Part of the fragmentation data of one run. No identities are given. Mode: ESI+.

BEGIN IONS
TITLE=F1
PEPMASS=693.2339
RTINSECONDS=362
691.4357 5
691.3771 5
380.1263 9
380.0132 3
379.1023 20
339.1067 4
338.1042 24
337.1041 100
227.1272 6
163.0646 8
END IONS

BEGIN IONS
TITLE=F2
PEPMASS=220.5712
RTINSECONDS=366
213.9899 18
196.9957 21
164.0704 29
163.0765 23
163.0655 23
160.9773 34
108.9588 13
106.0257 18
105.0344 100
101.0688 41
END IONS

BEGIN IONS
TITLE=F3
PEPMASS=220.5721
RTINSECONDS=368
215.0213 20
195.9441 13
194.9743 13
179.0016 13
163.0785 23
163.0533 12
161.0952 16
107.0366 15
105.0339 100
105.0130 8
END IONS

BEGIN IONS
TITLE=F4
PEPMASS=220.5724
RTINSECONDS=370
215.0241 24
209.0674 22
200.9786 14
163.0819 53
163.0598 28
150.9567 16
106.0384 34
106.0187 17
105.0351 100
104.9947 17
END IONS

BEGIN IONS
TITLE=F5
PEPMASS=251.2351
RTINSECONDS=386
251.2338 100
235.2055 9
225.2130 14
156.1461 12
135.1083 14
123.1185 11
109.1022 9
97.1070 11
91.0507 15
79.0568 10
END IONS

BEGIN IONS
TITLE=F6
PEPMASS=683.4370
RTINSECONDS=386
680.4067 37
385.1749 30
371.2054 29
366.1342 65
365.1359 100
341.2623 55
338.1160 36
338.0928 33
337.1060 37
133.0842 54
END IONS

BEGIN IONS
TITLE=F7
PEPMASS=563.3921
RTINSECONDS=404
560.3859 6
401.3306 8
385.3383 10
384.3304 25
383.3260 100
325.1884 9
281.2141 6
207.2081 7
139.1049 6
109.1013 6
END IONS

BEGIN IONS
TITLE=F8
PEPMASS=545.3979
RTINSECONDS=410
545.3923 100
543.3582 2
493.3028 2
487.3529 2
399.2331 2
248.2309 2
228.1381 4
227.1260 2
171.1196 3
111.0810 2
END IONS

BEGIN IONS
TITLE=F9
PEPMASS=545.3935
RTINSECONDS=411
545.3956 100
509.3569 2
487.2976 3
468.3454 2
417.0544 2
377.1778 2
353.2524 2
337.1089 5
323.2378 2
289.0323 2
END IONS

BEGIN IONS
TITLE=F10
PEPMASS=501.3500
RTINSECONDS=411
501.3440 100
499.3902 3
499.3342 2
499.3040 2
499.2854 3
443.3153 4
270.1881 2
174.1163 3
133.0900 3
112.1231 2
END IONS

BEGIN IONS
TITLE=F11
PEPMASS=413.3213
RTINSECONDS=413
413.3193 100
411.3571 5
411.3189 3
355.2616 4
353.2259 3
350.2796 3
294.1718 3
211.0347 3
133.0806 3
97.0677 3
END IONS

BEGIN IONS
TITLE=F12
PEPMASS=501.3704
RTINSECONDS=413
501.3685 100
499.3531 3
499.1636 5
294.0300 2
235.0803 2
179.1028 2
117.0943 4
117.0763 2
111.0828 3
81.0837 3
END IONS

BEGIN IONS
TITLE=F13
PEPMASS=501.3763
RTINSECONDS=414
501.3767 100
499.3620 6
499.1536 3
373.7211 2
289.2900 2
275.1105 3
267.2475 2
233.1808 3
149.0633 3
117.0909 3
END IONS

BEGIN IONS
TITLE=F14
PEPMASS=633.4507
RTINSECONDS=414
633.4587 100
631.4587 5
631.3990 7
337.0961 5
337.0682 4
289.1764 4
285.2159 3
282.0758 4
262.1240 4
163.0761 4
END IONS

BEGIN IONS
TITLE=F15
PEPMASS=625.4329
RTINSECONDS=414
623.3926 48
446.3747 32
445.3689 54
427.3514 100
399.3386 26
337.1104 31
337.0959 30
311.2521 41
187.1426 27
149.0578 41
END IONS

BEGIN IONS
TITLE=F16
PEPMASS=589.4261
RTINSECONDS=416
589.4276 100
475.2936 3
425.3247 2
393.3246 5
338.1247 2
323.1877 3
277.2115 2
275.1941 3
99.0465 3
95.0488 3
END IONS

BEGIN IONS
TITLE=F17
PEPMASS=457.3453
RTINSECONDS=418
457.3468 100
335.2039 2
329.2964 2
255.1707 2
235.0517 3
195.1247 2
177.1162 4
158.1054 2
149.0613 2
121.1087 2
END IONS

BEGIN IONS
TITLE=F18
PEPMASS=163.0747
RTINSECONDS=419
163.0734 100
106.0366 13
105.0332 17
105.0137 10
END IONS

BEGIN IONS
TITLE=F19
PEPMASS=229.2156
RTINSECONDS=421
209.1926 85
186.9498 82
121.1007 82
117.0740 94
109.1042 77
103.0778 81
101.0501 71
97.1035 81
95.0852 87
83.0862 100
END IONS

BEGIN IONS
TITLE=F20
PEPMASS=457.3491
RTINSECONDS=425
457.3486 100
455.3449 4
455.3199 4
441.3440 5
437.3387 5
327.1444 4
325.2791 15
233.1601 4
139.1150 4
95.0850 6
END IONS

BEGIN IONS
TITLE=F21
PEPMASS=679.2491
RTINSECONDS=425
677.4814 26
677.4099 13
677.3690 9
366.1297 22
365.1330 100
355.2761 5
338.1071 19
337.1028 63
244.1158 4
169.0331 4
END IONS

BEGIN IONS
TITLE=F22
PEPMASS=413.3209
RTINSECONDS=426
413.3199 100
411.3597 50
411.2384 6
397.2698 6
377.1871 6
323.2675 6
297.2347 6
211.1383 6
205.1923 8
175.1104 6
END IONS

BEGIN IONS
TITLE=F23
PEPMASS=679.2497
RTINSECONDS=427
677.4716 20
677.4088 4
498.4051 3
367.1101 4
366.1360 8
365.2005 3
365.1345 100
365.0578 5
338.1118 11
337.1047 48
END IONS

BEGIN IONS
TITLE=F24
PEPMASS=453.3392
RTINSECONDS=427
453.3363 43
451.2674 100
435.3654 7
435.3159 5
433.3351 5
324.1726 5
247.1726 6
233.1603 6
233.1344 6
205.1519 9
END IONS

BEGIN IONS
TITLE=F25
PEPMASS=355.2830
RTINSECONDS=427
353.2744 46
332.2784 34
301.1697 34
296.2977 30
225.0730 42
219.9926 32
195.0961 100
194.1038 49
165.1319 45
101.0432 31
END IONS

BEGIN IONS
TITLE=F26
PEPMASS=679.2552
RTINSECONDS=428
677.4769 62
677.2149 4
676.4527 4
499.3934 3
369.2930 4
367.1339 6
366.1417 20
365.1342 100
338.1114 21
337.1046 55
END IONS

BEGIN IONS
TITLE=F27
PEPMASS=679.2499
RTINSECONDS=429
677.4792 53
677.2493 5
677.2178 5
661.4655 7
366.1398 27
365.1337 100
365.0697 11
338.1140 13
337.1026 34
337.0284 5
END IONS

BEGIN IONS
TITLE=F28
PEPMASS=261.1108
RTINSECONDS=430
261.1074 100
150.1268 11
END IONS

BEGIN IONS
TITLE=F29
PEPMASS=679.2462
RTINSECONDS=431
677.4631 14
366.1340 19
366.0993 5
365.1375 100
353.2612 7
350.2654 5
349.2753 7
347.2638 5
338.1116 6
337.1002 62
END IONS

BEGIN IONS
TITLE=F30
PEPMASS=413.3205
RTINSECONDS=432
413.3198 100
411.3653 27
411.3292 15
379.3010 4
353.2350 4
271.2270 6
252.1865 5
251.1400 4
241.1941 5
96.0825 5
END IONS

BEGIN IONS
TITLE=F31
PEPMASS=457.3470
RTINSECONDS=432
457.3510 100
455.3463 13
455.3050 10
439.3650 15
339.2525 7
313.2114 7
307.2101 7
287.1440 7
245.1592 7
227.1535 11
END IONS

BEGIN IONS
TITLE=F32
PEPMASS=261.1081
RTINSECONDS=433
261.1042 100
249.9310 5
240.1426 11
END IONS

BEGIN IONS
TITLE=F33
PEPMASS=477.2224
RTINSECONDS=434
477.2242 100
475.3336 17
475.2832 16
462.3590 16
461.3297 14
286.2411 15
207.0970 22
205.1227 20
196.0903 14
161.1281 19
END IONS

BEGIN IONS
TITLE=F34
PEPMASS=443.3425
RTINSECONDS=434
441.3640 91
441.3169 100
441.2627 51
425.3445 54
423.3148 52
331.2583 57
229.0061 49
221.1256 58
207.1817 71
95.0823 53
END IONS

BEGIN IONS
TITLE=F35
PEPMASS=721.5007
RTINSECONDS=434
721.5101 100
719.3809 8
701.5126 5
517.3820 5
495.1931 5
409.3211 6
337.1034 8
219.1673 6
157.1264 6
143.1099 5
END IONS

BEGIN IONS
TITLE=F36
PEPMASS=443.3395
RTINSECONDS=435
441.3524 100
441.3182 50
426.3545 61
425.3093 99
409.3408 57
201.1600 50
191.1002 48
179.1078 46
177.0875 50
107.0799 50
END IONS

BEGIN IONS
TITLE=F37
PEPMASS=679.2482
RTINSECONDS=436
677.4799 20
561.3347 3
514.4049 3
367.1322 3
366.1358 23
365.1347 100
338.1004 18
337.1890 4
337.1058 54
95.0525 3
END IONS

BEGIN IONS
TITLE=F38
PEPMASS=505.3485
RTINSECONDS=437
505.3476 100
503.3322 6
503.2909 7
467.2601 5
443.3130 4
423.2046 5
309.1482 5
169.0998 5
163.1171 4
110.0561 4
END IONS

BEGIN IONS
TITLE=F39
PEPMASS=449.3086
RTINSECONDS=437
449.3083 100
447.2994 29
435.3823 23
413.3587 20
411.3095 19
393.3654 18
289.2126 19
223.1333 18
172.0895 19
107.0692 19
END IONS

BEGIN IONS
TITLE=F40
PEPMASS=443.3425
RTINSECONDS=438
443.3438 100
441.3038 18
427.3638 36
427.3136 14
409.3525 25
243.1726 10
225.1698 10
137.1119 10
109.1010 12
95.0898 11
END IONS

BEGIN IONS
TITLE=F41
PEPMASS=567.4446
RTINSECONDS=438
567.4501 59
371.2261 100
368.3533 83
302.1618 33
279.2156 42
251.1291 33
240.1540 33
233.0874 48
227.0614 34
178.1296 39
END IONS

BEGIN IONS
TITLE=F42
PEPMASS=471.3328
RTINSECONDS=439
456.3134 75
411.3243 64
315.1261 58
287.0807 64
231.0077 100
213.1420 57
191.1806 60
185.0088 95
161.1253 70
113.0216 64
END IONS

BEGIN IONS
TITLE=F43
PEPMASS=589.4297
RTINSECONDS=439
589.4310 100
587.4009 10
587.2619 10
412.3618 20
411.3622 34
411.2733 11
339.1233 10
307.1263 9
293.1414 9
133.0870 9
END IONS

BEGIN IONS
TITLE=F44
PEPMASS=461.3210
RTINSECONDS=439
461.3274 100
459.3838 9
459.3520 12
458.3816 10
458.3566 14
445.3717 7
441.3537 8
440.3732 7
422.3534 10
216.1467 7
END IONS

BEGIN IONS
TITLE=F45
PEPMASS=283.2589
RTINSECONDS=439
264.2346 19
261.2365 23
243.2280 100
225.2121 22
207.2030 19
193.1630 20
167.1501 22
165.1654 23
110.0942 20
95.0888 25
END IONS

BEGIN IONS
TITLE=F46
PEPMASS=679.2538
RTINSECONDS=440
677.4905 6
677.4268 9
677.2398 5
513.4103 4
367.1183 5
366.1402 16
366.0862 4
365.1320 100
338.1105 10
337.1028 45
END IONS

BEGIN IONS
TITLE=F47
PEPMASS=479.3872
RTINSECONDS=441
479.3905 100
477.3434 39
462.3698 56
461.3501 86
444.3646 56
444.3397 45
443.3622 65
443.3355 68
425.3367 62
283.1765 76
END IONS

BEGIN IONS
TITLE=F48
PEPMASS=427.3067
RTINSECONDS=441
427.3082 100
382.3231 10
381.3093 20
368.3008 8
323.2293 10
273.1506 9
227.1706 8
159.0964 8
99.0542 8
97.0956 8
END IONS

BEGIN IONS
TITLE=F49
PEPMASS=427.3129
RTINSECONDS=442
409.3524 50
391.2968 100
340.2359 67
296.1908 53
285.1791 55
269.1398 53
257.1865 77
235.1303 56
153.1552 53
95.0887 50
END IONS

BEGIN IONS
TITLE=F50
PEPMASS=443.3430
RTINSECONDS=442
441.3457 100
441.2853 48
427.3619 45
425.3300 39
424.3488 34
327.2380 38
326.2724 34
283.2478 36
173.0923 44
162.1393 39
END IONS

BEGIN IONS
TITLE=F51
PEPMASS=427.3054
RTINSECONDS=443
425.3004 95
411.3299 100
293.1958 80
281.1006 70
271.2058 75
217.1794 85
215.1003 71
205.1918 77
163.1547 65
112.0758 69
END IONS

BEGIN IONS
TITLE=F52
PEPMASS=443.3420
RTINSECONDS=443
441.3099 100
441.2557 47
408.3454 32
397.3344 39
333.0974 34
287.0851 33
233.0777 35
189.0923 39
159.1109 36
115.0468 42
END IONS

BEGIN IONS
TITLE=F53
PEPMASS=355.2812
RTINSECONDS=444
355.2796 100
353.3055 23
336.3291 17
331.2891 27
297.2976 19
245.2224 16
239.1751 17
235.2394 19
196.0268 19
97.1087 20
END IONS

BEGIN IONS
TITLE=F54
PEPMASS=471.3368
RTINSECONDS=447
471.3359 100
469.3578 14
453.3380 24
391.3272 14
304.1929 15
231.1409 17
219.2137 20
193.1327 18
143.0739 13
81.0560 13
END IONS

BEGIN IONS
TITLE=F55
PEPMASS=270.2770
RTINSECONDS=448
270.2738 100
251.2041 49
234.1783 16
233.2277 23
229.2007 17
219.1750 15
157.0972 18
125.1353 18
109.1087 15
102.0894 26
END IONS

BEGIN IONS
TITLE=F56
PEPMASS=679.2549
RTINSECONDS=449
468.2393 8
379.2143 8
366.1405 15
365.1352 100
339.1100 14
338.1089 18
337.0953 48
315.2705 8
215.1318 12
157.1040 8
END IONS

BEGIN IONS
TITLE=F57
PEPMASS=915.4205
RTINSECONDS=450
603.3207 7
602.3149 33
601.3056 100
601.1828 6
545.2578 4
545.2264 4
527.2305 5
499.2477 5
315.0902 11
259.0322 13
END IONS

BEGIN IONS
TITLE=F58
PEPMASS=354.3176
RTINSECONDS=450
354.3185 68
339.2384 56
337.3084 44
335.1681 32
333.2986 41
332.2993 69
331.3017 100
313.3196 40
125.0989 48
97.0468 50
END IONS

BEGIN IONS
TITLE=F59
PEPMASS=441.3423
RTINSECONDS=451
425.3508 75
424.3239 100
423.3350 59
422.2953 58
421.3336 63
273.1697 54
203.1622 52
171.1322 54
160.1260 53
135.1156 66
END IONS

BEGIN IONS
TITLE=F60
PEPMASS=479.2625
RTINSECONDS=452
479.2621 100
477.3445 10
424.3350 9
424.2031 8
423.2028 30
269.0244 8
220.2224 8
181.0968 10
111.0974 8
95.0806 9
END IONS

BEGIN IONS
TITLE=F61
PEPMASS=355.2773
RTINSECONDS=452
353.2699 71
331.3025 100
331.2795 71
268.3030 45
255.2374 47
239.1384 49
227.0700 47
153.1248 47
145.1035 51
135.0638 53
END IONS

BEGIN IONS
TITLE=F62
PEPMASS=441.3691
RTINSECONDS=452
441.3659 96
423.3639 100
345.2468 62
339.2716 50
327.2581 63
219.1811 57
217.1947 37
205.1961 98
187.1449 36
121.1060 38
END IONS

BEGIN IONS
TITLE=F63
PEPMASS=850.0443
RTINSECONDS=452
850.0330 62
847.5240 27
809.0136 45
808.9791 50
807.9865 100
539.2004 19
387.3311 20
377.2693 24
261.1020 20
229.9305 22
END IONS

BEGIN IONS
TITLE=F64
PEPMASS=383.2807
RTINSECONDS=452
383.2791 100
381.3109 13
381.2331 17
271.2154 15
208.1162 17
201.1649 15
172.1020 14
171.0688 19
100.0703 14
81.0750 18
END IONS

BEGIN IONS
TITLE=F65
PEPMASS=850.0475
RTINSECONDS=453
846.5163 19
809.0039 38
808.0198 100
807.9635 67
676.0010 19
410.0035 18
321.1427 22
299.9090 22
291.1058 20
169.0541 20
END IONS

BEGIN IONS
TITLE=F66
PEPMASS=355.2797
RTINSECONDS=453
355.2792 100
339.3166 14
331.2674 28
313.2935 18
301.2393 15
283.0156 12
249.2410 14
209.1089 16
156.9331 11
129.0599 13
END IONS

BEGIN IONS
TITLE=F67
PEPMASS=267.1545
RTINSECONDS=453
267.1516 100
251.9598 6
249.1028 5
203.1246 9
188.0383 11
185.1490 11
180.1463 10
END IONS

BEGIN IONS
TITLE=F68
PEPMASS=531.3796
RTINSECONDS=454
531.3718 100
513.3834 25
451.2956 15
392.2325 19
275.1441 15
268.1669 22
261.1270 20
247.1318 19
187.1037 17
159.0532 19
END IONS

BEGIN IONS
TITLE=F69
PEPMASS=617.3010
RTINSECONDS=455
617.3062 100
615.4105 11
615.3732 10
561.2514 8
331.0838 18
315.1079 12
315.0854 11
269.1395 23
167.0677 10
166.1153 8
END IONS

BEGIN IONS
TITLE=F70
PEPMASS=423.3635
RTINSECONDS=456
423.3607 100
407.3658 29
405.3265 29
281.1676 35
231.2030 38
203.1746 29
180.9909 38
175.1429 33
171.1155 50
163.1477 32
END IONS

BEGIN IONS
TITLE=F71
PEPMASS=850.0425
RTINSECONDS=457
850.0490 41
847.5284 20
808.9993 20
807.9990 100
675.9648 20
563.9696 17
507.2822 16
449.3244 18
337.0942 17
245.9358 18
END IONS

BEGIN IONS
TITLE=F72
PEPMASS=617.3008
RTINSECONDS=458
617.3051 100
615.3950 57
545.2233 11
477.2797 12
337.1062 11
331.0884 14
265.1342 13
172.1311 13
163.0800 11
139.0521 14
END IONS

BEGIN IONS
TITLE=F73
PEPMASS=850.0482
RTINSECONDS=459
850.0431 28
847.5962 20
808.9991 15
808.0009 100
675.9863 28
537.3333 23
537.2967 16
510.3315 15
365.1369 23
337.1042 50
END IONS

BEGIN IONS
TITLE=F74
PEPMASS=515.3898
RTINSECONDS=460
515.3954 100
513.3477 9
477.3524 13
453.3435 9
371.2383 9
355.2924 8
304.1746 10
203.1836 8
157.1221 8
119.0912 11
END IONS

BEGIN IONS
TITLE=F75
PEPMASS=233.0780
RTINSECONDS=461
233.0752 100
233.0474 40
END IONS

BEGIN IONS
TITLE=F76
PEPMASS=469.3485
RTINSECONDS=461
454.3333 48
453.3333 100
451.3167 52
425.3384 96
335.2985 33
325.2455 36
293.2169 45
175.0913 42
157.1030 40
137.1312 42
END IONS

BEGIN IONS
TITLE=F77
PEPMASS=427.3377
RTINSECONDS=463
427.3370 100
425.3376 7
425.2993 4
407.3517 7
251.1732 4
239.1239 5
233.1691 5
227.1065 5
175.1062 4
173.1259 5
END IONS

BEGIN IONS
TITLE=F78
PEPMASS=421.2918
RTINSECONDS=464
421.2860 100
419.3127 12
405.3504 11
321.1870 8
251.0995 8
237.0501 22
180.9866 16
165.1684 8
133.0819 9
133.0676 10
END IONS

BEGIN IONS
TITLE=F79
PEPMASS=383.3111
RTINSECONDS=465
383.3060 100
381.3694 26
359.1776 26
338.3394 51
338.2765 28
275.2767 29
269.2238 30
178.9867 27
99.1080 24
97.0611 25
END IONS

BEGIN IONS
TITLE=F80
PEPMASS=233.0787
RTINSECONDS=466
233.4192 4
233.0796 100
233.0231 11
END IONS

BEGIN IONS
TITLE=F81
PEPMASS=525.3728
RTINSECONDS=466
525.3707 40
523.3604 100
483.3240 6
481.3880 6
379.2523 5
313.2784 6
267.2677 5
212.0970 6
211.0939 9
211.0379 5
END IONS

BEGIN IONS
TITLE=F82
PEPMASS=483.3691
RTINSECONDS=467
483.3684 100
481.3421 14
481.2768 7
227.1282 8
189.1128 28
171.1055 6
169.0886 6
125.0978 8
109.1049 6
95.0792 6
END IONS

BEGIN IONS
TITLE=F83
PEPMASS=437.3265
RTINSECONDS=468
437.3315 100
324.2696 16
324.2321 24
312.2704 22
311.2692 24
231.1193 13
171.1032 12
151.1469 13
151.0691 12
123.0848 12
END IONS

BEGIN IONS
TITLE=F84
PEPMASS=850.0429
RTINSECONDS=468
850.0513 51
847.5381 17
809.0052 14
808.9798 16
807.9966 100
807.8710 15
495.3311 12
412.6653 13
389.9652 15
228.9109 16
END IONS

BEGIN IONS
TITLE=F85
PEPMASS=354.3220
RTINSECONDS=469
337.3120 80
332.2801 83
331.2762 86
330.9969 100
313.2875 72
311.2822 96
237.2265 83
209.1750 86
183.0783 70
85.0334 83
END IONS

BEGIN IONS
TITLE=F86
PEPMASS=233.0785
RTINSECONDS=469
233.0798 100
125.0655 9
END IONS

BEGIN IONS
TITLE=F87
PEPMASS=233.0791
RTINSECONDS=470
233.0790 100
232.9906 15
END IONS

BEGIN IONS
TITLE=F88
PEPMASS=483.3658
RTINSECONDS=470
483.3718 70
481.3491 100
480.3317 12
463.3390 12
443.3187 17
342.3194 12
197.0852 12
165.0952 12
109.0993 12
95.0848 17
END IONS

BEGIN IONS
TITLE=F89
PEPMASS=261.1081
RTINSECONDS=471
261.1073 100
171.1333 9
END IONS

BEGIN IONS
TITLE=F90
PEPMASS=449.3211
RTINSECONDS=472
449.3217 100
447.3997 11
447.3291 11
447.2396 9
446.3333 10
411.2680 8
267.1597 8
263.0751 7
227.1720 7
160.1219 7
END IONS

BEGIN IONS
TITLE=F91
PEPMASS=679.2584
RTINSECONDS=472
677.4822 12
366.1393 14
366.1090 6
365.1370 100
338.0952 9
337.1053 52
337.0643 10
177.0999 6
99.0795 10
81.0318 6
END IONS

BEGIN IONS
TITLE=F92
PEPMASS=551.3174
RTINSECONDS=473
551.3234 100
549.3759 67
548.3569 17
534.3978 19
449.2557 29
447.2225 19
299.1761 18
237.1342 19
143.0983 20
109.0875 18
END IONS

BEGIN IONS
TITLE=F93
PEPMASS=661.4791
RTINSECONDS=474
661.4866 100
659.4741 13
659.3546 9
659.3148 8
617.4901 8
467.0839 7
337.1089 10
174.9900 8
133.0904 7
103.0402 9
END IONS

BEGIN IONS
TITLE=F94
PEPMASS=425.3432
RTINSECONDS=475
423.3680 100
408.3746 94
405.3415 61
395.3384 81
185.1260 67
180.9867 66
153.0573 72
123.0840 65
95.0873 84
83.0873 63
END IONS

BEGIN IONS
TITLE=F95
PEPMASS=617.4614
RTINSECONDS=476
617.4576 100
615.4470 14
615.3723 11
439.3118 9
411.3564 8
317.1802 11
315.2930 9
269.1530 9
139.1342 8
115.0769 10
END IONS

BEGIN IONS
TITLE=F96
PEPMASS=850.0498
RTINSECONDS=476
850.0442 56
848.5298 14
847.5715 16
808.9857 33
808.0004 100
807.8716 20
543.9409 15
537.3705 11
450.3462 13
415.3542 13
END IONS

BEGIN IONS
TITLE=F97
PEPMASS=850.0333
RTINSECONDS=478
808.9739 28
808.0055 100
807.8531 15
655.9499 13
651.5667 17
337.1070 15
319.9368 20
315.2656 14
299.9187 18
189.1738 14
END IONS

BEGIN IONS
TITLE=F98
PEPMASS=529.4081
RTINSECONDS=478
529.4051 100
527.3708 3
511.4040 2
471.3459 2
426.3603 2
329.2334 3
253.1496 3
233.1863 2
190.1099 2
95.0825 4
END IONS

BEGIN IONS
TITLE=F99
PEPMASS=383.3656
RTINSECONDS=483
381.3420 93
283.2305 78
255.2081 75
243.2142 94
215.1813 77
175.1532 100
161.1733 90
161.1265 75
147.0835 77
142.0791 66
END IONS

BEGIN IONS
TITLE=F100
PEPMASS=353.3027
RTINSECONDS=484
353.3005 100
351.1947 9
336.3206 7
335.3083 6
313.2888 6
257.2697 7
234.2151 7
231.1103 6
183.1077 6
87.0253 6
END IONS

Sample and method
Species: Homo sapiens
Acquired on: maXis
Preparation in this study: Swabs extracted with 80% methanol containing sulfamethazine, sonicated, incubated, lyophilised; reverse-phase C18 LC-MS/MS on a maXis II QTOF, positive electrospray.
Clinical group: deceased
Treatment: decomposition of donor body outdoors
Material: skin swab
Method: reverse phase C18, positive ESI, maXis II
Extract: 80% methanol
Dataset: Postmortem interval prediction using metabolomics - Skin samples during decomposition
